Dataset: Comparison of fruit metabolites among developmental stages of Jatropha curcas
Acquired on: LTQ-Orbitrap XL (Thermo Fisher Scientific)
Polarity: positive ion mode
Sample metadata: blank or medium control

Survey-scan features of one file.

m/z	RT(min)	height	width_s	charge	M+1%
209.024	3.47	4.8e4	168	-	-
163.000	3.47	2.2e4	84	-	-
199.096	3.47	2.1e4	112	-	-
255.268	3.47	1.8e4	20	-	-
242.183	3.47	1.7e4	22	-	-
242.211	3.47	1.7e4	19	-	-
222.170	3.47	1.7e4	35	-	-
235.175	3.50	6.2e4	41	-	-
307.989	3.50	2.6e4	28	-	-
577.924	3.50	2.3e4	17	-	-
186.120	3.50	2.2e4	162	-	-
270.214	3.50	1.9e4	28	-	-
253.252	3.50	1.8e4	26	-	-
376.027	3.50	1.7e4	37	-	-
269.135	3.50	1.7e4	45	-	-
470.356	3.50	1.7e4	19	-	-
810.379	3.53	1.8e4	11	-	-
1104.705	3.53	1.6e4	22	-	-
834.908	3.56	6.6e4	80	-	-
380.041	3.56	2.8e4	52	-	-
548.596	3.56	2.2e4	24	-	-
578.046	3.56	1.7e4	22	-	-
552.354	3.56	1.6e4	50	-	-
287.092	3.59	5.0e4	47	-	-
250.955	3.59	2.6e4	95	-	-
751.068	3.59	2.6e4	78	-	-
235.190	3.59	2.6e4	108	-	-
188.728	3.59	2.5e4	39	-	-
810.391	3.59	2.4e4	20	-	-
352.339	3.59	2.1e4	34	-	-
198.860	3.59	1.8e4	56	-	-
180.113	3.59	1.7e4	13	-	-
211.092	3.62	2.5e4	76	-	-
200.172	3.62	1.9e4	151	-	-
125.096	3.62	1.8e4	41	-	-
1140.654	3.62	1.6e4	17	-	-
102.034	3.65	2.7e4	154	-	-
293.195	3.65	2.1e4	37	-	-
197.081	3.65	2.0e4	69	-	-
282.221	3.65	1.7e4	17	-	-
169.158	3.65	1.7e4	101	-	-
829.889	3.65	1.7e4	49	-	-
268.061	3.68	2.2e4	162	-	-
201.131	3.68	2.1e4	50	-	-
182.030	3.68	2.0e4	19	-	-
227.034	3.71	5.5e4	114	-	-
153.016	3.71	3.2e4	175	-	-
563.330	3.71	2.1e4	32	-	-
295.226	3.71	2.1e4	151	-	-
1149.762	3.71	1.9e4	43	-	-
194.138	3.71	1.8e4	22	-	-
376.047	3.71	1.8e4	34	-	-
352.248	3.71	1.8e4	26	-	-
121.086	3.75	2.7e4	21	-	-
281.081	3.75	2.0e4	43	-	-
271.263	3.75	2.0e4	28	-	-
189.112	3.75	1.9e4	24	-	-
336.301	3.75	1.8e4	17	-	-
309.227	3.78	2.1e4	153	-	-
222.961	3.78	1.7e4	13	-	-
541.614	3.81	2.5e4	45	-	-
100.076	3.81	2.4e4	48	-	-
188.718	3.81	2.0e4	380	-	-
164.136	3.81	2.0e4	30	-	-
116.976	3.81	1.7e4	19	-	-
198.859	3.81	1.6e4	35	-	-
121.120	3.84	2.7e4	26	-	-
330.300	3.84	2.3e4	21	-	-
213.112	3.84	1.9e4	75	-	-
165.091	3.84	1.7e4	22	-	-
287.240	3.87	2.3e4	79	-	-
548.931	3.87	2.2e4	47	-	-
810.378	3.87	1.8e4	32	-	-
181.158	3.87	1.8e4	50	-	-
151.112	3.87	1.7e4	39	-	-
553.929	3.93	2.7e4	34	-	-
173.081	3.93	2.2e4	50	-	-
237.109	3.93	2.1e4	26	-	-
564.601	3.93	2.0e4	13	-	-
261.184	3.93	1.6e4	26	-	-
129.054	4.00	2.2e4	37	-	-
186.112	4.03	2.2e4	101	-	-
1149.763	4.03	1.8e4	17	-	-
330.263	4.06	2.3e4	24	-	-
229.143	4.06	2.2e4	34	-	-
286.201	4.06	2.1e4	58	-	-
235.176	4.09	7.0e4	56	-	-
191.092	4.09	2.0e4	37	-	-
329.139	4.12	5.0e4	175	-	-
194.138	4.12	1.9e4	19	-	-
843.453	4.12	1.8e4	45	-	-
222.961	4.12	1.8e4	13	-	-
188.715	4.12	1.7e4	112	-	-
548.597	4.15	3.2e4	30	-	-
159.113	4.15	2.0e4	39	-	-
282.221	4.18	2.2e4	54	-	-
309.987	4.18	2.2e4	71	-	-
231.159	4.21	2.3e4	67	-	-
311.182	4.21	2.2e4	157	-	-
243.159	4.21	1.9e4	65	-	-
198.862	4.21	1.8e4	58	-	-
1104.703	4.21	1.8e4	15	-	-
217.143	4.21	1.8e4	56	-	-
188.729	4.24	2.2e4	192	-	-
290.214	4.24	1.9e4	37	-	-
298.245	4.24	1.9e4	34	-	-
253.252	4.24	1.8e4	94	-	-
231.141	4.27	2.1e4	218	-	-
330.300	4.27	1.7e4	11	-	-
380.041	4.31	2.4e4	84	-	-
315.308	4.31	2.2e4	17	-	-
284.258	4.31	2.0e4	133	-	-
190.107	4.31	1.8e4	39	-	-
330.263	4.34	2.3e4	45	-	-
241.143	4.34	1.9e4	22	-	-
266.196	4.37	2.3e4	105	-	-
164.136	4.37	2.1e4	37	-	-
266.122	4.37	1.9e4	48	-	-
250.209	4.37	1.8e4	60	-	-
548.931	4.37	1.7e4	13	-	-
121.125	4.40	4.3e4	22	-	-
293.195	4.40	1.9e4	35	-	-
253.179	4.46	2.0e4	54	-	-
300.216	4.46	1.9e4	30	-	-
578.041	4.46	1.8e4	15	-	-
188.747	4.46	1.7e4	52	-	-
578.101	4.49	2.0e4	17	-	-
196.091	4.52	2.3e4	334	-	-
564.601	4.52	2.1e4	26	-	-
352.248	4.55	1.9e4	19	-	-
352.339	4.55	1.8e4	30	-	-
283.115	4.55	1.7e4	30	-	-
198.864	4.59	1.9e4	41	-	-
285.242	4.59	1.8e4	30	-	-
121.124	4.62	3.6e4	17	-	-
1080.217	4.65	2.5e4	19	-	-
626.278	4.65	2.2e4	166	-	-
179.091	4.65	1.6e4	26	-	-
545.943	4.68	3.1e4	127	-	-
261.184	4.68	1.7e4	39	-	-
151.035	4.71	6.2e4	19	-	-
415.197	4.71	2.7e4	21	-	-
305.989	4.71	2.6e4	8	-	-
298.245	4.71	2.5e4	126	-	-
186.043	4.74	7.0e4	9	-	-
235.186	4.74	6.0e4	90	-	-
829.387	4.74	4.9e4	11	2	96
570.324	4.74	4.5e4	8	-	-
110.009	4.74	4.4e4	23	-	-
203.059	4.74	2.5e4	13	-	-
130.965	4.74	2.0e4	7	-	-
190.979	4.77	5.4e4	9	-	-
151.949	4.77	4.0e4	11	-	-
145.017	4.77	3.9e4	17	-	-
143.997	4.77	3.2e4	19	-	-
184.985	4.77	3.0e4	17	-	-
194.975	4.77	2.7e4	8	-	-
177.007	4.77	2.1e4	8	-	-
294.155	4.77	1.8e4	105	-	-
564.267	4.80	5.4e4	11	-	-
1081.219	4.80	3.1e4	26	-	-
546.277	4.80	2.7e4	43	-	-
228.167	4.80	2.5e4	38	-	-
229.143	4.80	2.1e4	58	-	-
188.741	4.80	1.9e4	297	-	-
198.867	4.80	1.7e4	51	-	-
270.214	4.80	1.6e4	13	-	-
472.435	4.84	1.7e4	17	-	-
223.063	4.87	2.3e4	47	-	-
201.131	4.87	2.0e4	75	-	-
254.219	4.87	2.0e4	21	-	-
283.115	4.87	1.8e4	39	-	-
217.143	4.87	1.8e4	30	-	-
165.091	4.87	1.7e4	9	-	-
826.910	4.90	2.3e4	28	-	-
231.159	4.90	2.2e4	23	-	-
196.118	4.90	2.0e4	52	-	-
253.179	4.90	1.9e4	26	-	-
352.339	4.90	1.8e4	23	-	-
179.070	4.90	1.7e4	43	-	-
412.201	4.90	1.6e4	24	-	-
180.113	4.93	1.8e4	101	-	-
541.614	4.96	2.3e4	45	-	-
241.198	4.96	2.2e4	112	-	-
116.143	4.96	1.7e4	41	-	-
281.081	4.96	1.7e4	21	-	-
371.101	4.99	2.1e4	21	-	-
116.976	4.99	2.0e4	11	-	-
826.409	4.99	1.8e4	26	-	-
342.191	5.02	1.7e4	68	-	-
235.175	5.06	6.5e4	34	-	-
271.263	5.06	2.5e4	75	-	-
378.024	5.06	1.9e4	19	-	-
118.068	5.06	1.7e4	36	-	-
235.075	5.06	1.6e4	36	-	-
330.300	5.09	2.3e4	203	-	-
136.133	5.09	1.9e4	15	-	-
751.068	5.09	1.8e4	17	-	-
286.201	5.09	1.7e4	54	-	-
225.037	5.12	2.0e4	60	-	-
